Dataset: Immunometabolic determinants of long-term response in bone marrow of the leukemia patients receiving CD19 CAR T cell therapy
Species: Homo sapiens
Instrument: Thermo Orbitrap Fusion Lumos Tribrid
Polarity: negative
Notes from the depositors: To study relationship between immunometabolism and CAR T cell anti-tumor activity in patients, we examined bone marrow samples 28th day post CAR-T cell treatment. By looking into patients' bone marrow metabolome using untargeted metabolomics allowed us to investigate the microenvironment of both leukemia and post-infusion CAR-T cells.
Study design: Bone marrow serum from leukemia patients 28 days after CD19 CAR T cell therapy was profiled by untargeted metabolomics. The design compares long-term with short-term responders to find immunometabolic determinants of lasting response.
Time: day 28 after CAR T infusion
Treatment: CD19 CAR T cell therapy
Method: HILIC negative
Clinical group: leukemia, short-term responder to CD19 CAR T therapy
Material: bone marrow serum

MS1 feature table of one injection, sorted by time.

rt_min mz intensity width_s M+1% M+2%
1.21 604.3627 4.7e5 3 29 -
1.21 338.2703 1.8e5 4 - -
1.21 626.3477 1.1e5 2 - -
1.21 99.0088 9.8e4 9 - -
1.21 605.4072 9.5e4 5 - -
1.21 628.3624 9.0e4 3 - -
1.21 151.0513 9.0e4 7 - -
1.21 229.1446 7.9e4 5 - -
1.22 506.3254 8.3e5 3 28 -
1.22 602.3475 7.9e5 3 38 -
1.22 242.1762 7.5e5 4 - -
1.22 333.2074 6.6e5 7 25 -
1.22 504.3099 6.3e5 3 25 -
1.22 298.0150 5.4e5 3 21 -
1.22 450.0941 4.6e5 2 - -
1.22 284.2231 4.0e5 4 - -
1.22 331.1917 3.8e5 5 - -
1.22 225.0698 3.6e5 5 - -
1.22 421.2238 3.5e5 5 - -
1.22 312.2545 3.1e5 2 - -
1.22 303.1462 3.1e5 5 - -
1.22 248.0801 2.8e5 6 - -
1.22 509.2888 2.6e5 3 - -
1.22 528.3097 2.1e5 2 - -
1.22 217.0423 2.1e5 12 - -
1.22 314.1036 2.0e5 4 - -
1.22 452.0910 1.7e5 2 - -
1.22 287.2227 1.7e5 4 - -
1.22 310.2390 1.7e5 4 - -
1.22 568.3629 1.5e5 2 - -
1.22 183.1390 1.2e5 7 - -
1.22 287.0033 1.2e5 11 - -
1.22 538.3518 1.2e5 3 - -
1.22 225.0076 9.3e4 5 - -
1.22 241.0868 8.9e4 4 - -
1.22 530.3257 8.7e4 3 - -
1.22 591.3914 8.7e4 3 - -
1.22 297.2800 8.3e4 9 - -
1.22 179.0382 3.8e5 14 - -
1.22 94.9950 1.0e5 10 - -
